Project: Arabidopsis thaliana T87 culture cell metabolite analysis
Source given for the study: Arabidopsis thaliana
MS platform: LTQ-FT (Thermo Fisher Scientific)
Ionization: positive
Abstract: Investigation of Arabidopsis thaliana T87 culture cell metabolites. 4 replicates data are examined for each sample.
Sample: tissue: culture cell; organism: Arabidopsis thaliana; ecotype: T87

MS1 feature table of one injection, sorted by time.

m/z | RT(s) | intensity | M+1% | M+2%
778.554 | 351 | 4.0e4 | - | -
858.520 | 351 | 3.5e4 | - | -
942.481 | 351 | 2.7e4 | - | -
946.476 | 351 | 2.7e4 | - | -
536.699 | 351 | 2.5e4 | - | -
862.515 | 351 | 2.5e4 | - | -
448.733 | 351 | 1.3e4 | - | -
364.780 | 352 | 5.4e4 | - | -
944.479 | 352 | 4.5e4 | - | -
860.519 | 352 | 4.4e4 | - | -
788.584 | 352 | 3.6e4 | - | -
292.845 | 352 | 3.5e4 | - | -
704.622 | 352 | 3.5e4 | - | -
1028.442 | 352 | 3.4e4 | - | -
1038.470 | 352 | 2.4e4 | - | -
700.606 | 352 | 1.6e4 | - | -
376.807 | 353 | 5.4e4 | - | -
952.510 | 353 | 5.2e4 | - | -
962.539 | 353 | 5.1e4 | - | -
880.577 | 353 | 5.0e4 | - | -
290.844 | 353 | 4.4e4 | - | -
872.543 | 353 | 3.7e4 | - | -
546.728 | 353 | 3.1e4 | - | -
374.803 | 353 | 2.9e4 | - | -
458.762 | 353 | 2.9e4 | - | -
710.635 | 353 | 1.9e4 | - | -
206.886 | 354 | 3.3e4 | - | -
694.682 | 354 | 3.0e4 | - | -
964.537 | 354 | 2.9e4 | - | -
302.988 | 356 | 2.5e4 | - | -
266.160 | 358 | 4.9e4 | - | -
266.157 | 358 | 1.1e4 | - | -
294.263 | 361 | 2.2e4 | - | -
381.084 | 361 | 6.1e3 | - | -
565.105 | 362 | 2.2e4 | - | -
293.146 | 363 | 4.7e4 | - | -
338.254 | 363 | 3.6e4 | - | -
527.149 | 363 | 3.0e4 | - | -
489.194 | 363 | 1.7e4 | - | -
813.298 | 364 | 1.9e4 | - | -
309.057 | 364 | 1.8e4 | - | -
409.075 | 364 | 1.2e4 | - | -
219.026 | 365 | 4.5e4 | - | -
243.183 | 365 | 1.7e4 | - | -
381.074 | 365 | 1.4e4 | - | -
432.171 | 365 | 1.3e4 | - | -
270.117 | 366 | 2.2e4 | - | -
270.119 | 367 | 1.8e4 | - | -
399.138 | 367 | 8.9e3 | - | -
814.283 | 368 | 4.2e4 | - | -
328.120 | 370 | 1.1e4 | - | -
326.115 | 370 | 9.8e3 | - | -
396.260 | 372 | 4.0e4 | - | -
326.116 | 372 | 1.7e4 | - | -
295.110 | 372 | 1.6e4 | - | -
1070.320 | 372 | 1.0e4 | - | -
326.118 | 373 | 8.0e3 | - | -
326.111 | 373 | 4.7e3 | - | -
1179.418 | 373 | 2.7e4 | - | -
284.134 | 374 | 2.5e4 | - | -
352.264 | 377 | 1.7e4 | - | -
564.271 | 377 | 9.7e3 | - | -
435.632 | 377 | 3.6e4 | 38 | -
227.558 | 377 | 3.4e4 | - | -
260.111 | 377 | 2.7e4 | - | -
227.556 | 377 | 2.5e4 | - | -
563.231 | 377 | 2.4e4 | - | -
564.238 | 377 | 1.5e4 | - | -
564.251 | 377 | 1.3e4 | - | -
435.628 | 377 | 1.2e4 | - | -
564.172 | 377 | 1.2e4 | - | -
435.635 | 378 | 5.0e4 | 27 | -
260.112 | 378 | 4.6e4 | - | -
1396.524 | 378 | 4.0e4 | - | -
282.606 | 378 | 2.3e4 | - | -
260.109 | 378 | 2.3e4 | - | -
608.241 | 378 | 2.2e4 | - | -
260.114 | 378 | 2.0e4 | - | -
245.088 | 378 | 1.6e4 | - | -
652.253 | 378 | 1.1e4 | - | -
980.329 | 379 | 4.3e4 | - | -
227.559 | 379 | 3.4e4 | - | -
249.205 | 379 | 2.1e4 | - | -
310.222 | 379 | 1.7e4 | - | -
435.640 | 379 | 1.6e4 | 83 | -
439.135 | 379 | 1.1e4 | - | -
290.424 | 379 | 9.2e3 | - | -
227.557 | 380 | 2.5e4 | - | -
506.209 | 380 | 1.7e4 | - | -
850.342 | 381 | 4.2e4 | - | -
959.286 | 381 | 3.1e4 | - | -
294.263 | 381 | 3.1e4 | - | -
564.233 | 381 | 2.7e4 | - | -
564.243 | 381 | 1.5e4 | - | -
564.167 | 381 | 1.3e4 | - | -
564.282 | 381 | 1.0e4 | - | -
906.332 | 382 | 5.3e4 | - | -
538.181 | 382 | 1.9e4 | - | -
797.207 | 382 | 1.2e4 | - | -
564.156 | 382 | 9.2e3 | - | -
506.173 | 383 | 1.2e4 | - | -
245.088 | 383 | 1.2e4 | - | -
490.167 | 383 | 4.7e4 | - | -
446.188 | 383 | 4.5e4 | - | -
781.260 | 383 | 3.0e4 | - | -
249.205 | 383 | 2.5e4 | - | -
544.136 | 383 | 1.5e4 | - | -
381.074 | 384 | 2.4e4 | - | -
245.089 | 384 | 1.9e4 | - | -
266.232 | 384 | 1.8e4 | - | -
434.179 | 384 | 1.4e4 | - | -
245.090 | 384 | 1.2e4 | - | -
464.144 | 385 | 1.5e4 | - | -
644.241 | 385 | 1.3e4 | - | -
685.241 | 386 | 4.9e4 | - | -
439.146 | 386 | 2.2e4 | - | -
388.182 | 386 | 1.9e4 | - | -
307.041 | 386 | 1.6e4 | - | -
252.217 | 386 | 1.3e4 | - | -
702.267 | 387 | 5.2e4 | - | -
707.223 | 387 | 3.9e4 | - | -
287.161 | 387 | 2.1e4 | - | -
649.160 | 388 | 3.5e4 | - | -
518.172 | 388 | 2.6e4 | - | -
885.250 | 389 | 1.9e4 | - | -
611.205 | 389 | 1.5e4 | - | -
223.440 | 389 | 1.1e4 | - | -
307.043 | 390 | 3.0e4 | - | -
416.140 | 390 | 2.2e4 | - | -
295.267 | 390 | 1.3e4 | - | -
223.438 | 391 | 1.0e4 | - | -
252.216 | 392 | 1.7e4 | - | -
527.159 | 392 | 1.2e4 | - | -
543.119 | 392 | 8.6e3 | - | -
427.096 | 393 | 3.8e4 | - | -
607.256 | 393 | 2.9e4 | - | -
286.113 | 393 | 1.7e4 | - | -
797.235 | 394 | 3.0e4 | - | -
402.161 | 395 | 4.8e4 | - | -
249.206 | 395 | 3.5e4 | - | -
445.195 | 395 | 3.3e4 | - | -
293.061 | 395 | 2.9e4 | - | -
287.162 | 395 | 1.4e4 | - | -
614.251 | 395 | 5.2e4 | - | -
526.235 | 395 | 2.7e4 | - | -
864.320 | 395 | 2.0e4 | - | -
619.207 | 396 | 3.5e4 | - | -
255.106 | 396 | 2.0e4 | - | -
533.207 | 396 | 1.3e4 | - | -
509.208 | 397 | 4.8e4 | - | -
272.131 | 397 | 1.9e4 | - | -
358.171 | 397 | 1.6e4 | - | -
295.268 | 397 | 1.2e4 | - | -
1045.345 | 397 | 1.1e4 | - | -
730.298 | 398 | 4.8e4 | - | -
255.107 | 398 | 4.2e4 | - | -
1072.414 | 398 | 3.5e4 | - | -
705.186 | 398 | 3.3e4 | - | -
361.598 | 398 | 1.6e4 | - | -
1189.440 | 398 | 1.1e4 | - | -
361.601 | 398 | 1.1e4 | - | -
351.131 | 398 | 1.0e4 | - | -
687.176 | 399 | 2.9e4 | - | -
1026.371 | 399 | 2.3e4 | - | -
1047.305 | 399 | 1.9e4 | - | -
523.188 | 399 | 1.5e4 | - | -
702.282 | 399 | 1.1e4 | - | -
724.200 | 400 | 4.9e4 | - | -
504.193 | 400 | 4.6e4 | - | -
388.175 | 400 | 3.9e4 | - | -
326.115 | 400 | 2.8e4 | - | -
363.069 | 400 | 2.6e4 | - | -
342.140 | 401 | 4.9e4 | - | -
404.177 | 401 | 3.7e4 | - | -
550.235 | 401 | 2.5e4 | - | -
353.611 | 401 | 1.1e4 | - | -
361.134 | 402 | 1.9e4 | - | -
365.100 | 402 | 1.4e4 | - | -
446.188 | 403 | 3.6e4 | - | -
811.273 | 403 | 2.4e4 | - | -
846.309 | 403 | 2.0e4 | - | -
708.226 | 404 | 3.9e4 | - | -
1189.411 | 404 | 2.2e4 | - | -
687.176 | 404 | 1.9e4 | - | -
1369.478 | 405 | 4.5e4 | - | -
361.154 | 405 | 4.3e4 | - | -
1027.356 | 405 | 3.9e4 | 48 | -
360.154 | 405 | 2.8e4 | - | -
343.119 | 405 | 1.9e4 | - | -
432.171 | 405 | 1.4e4 | - | -
325.116 | 405 | 2.4e4 | - | -
1188.428 | 405 | 2.0e4 | - | -
276.119 | 405 | 1.8e4 | - | -
667.230 | 406 | 4.2e4 | - | -
1198.415 | 406 | 2.4e4 | - | -
649.202 | 406 | 1.4e4 | - | -
505.177 | 407 | 3.9e4 | - | -
1370.481 | 407 | 3.5e4 | - | -
686.244 | 407 | 3.2e4 | - | -
488.170 | 407 | 1.7e4 | - | -
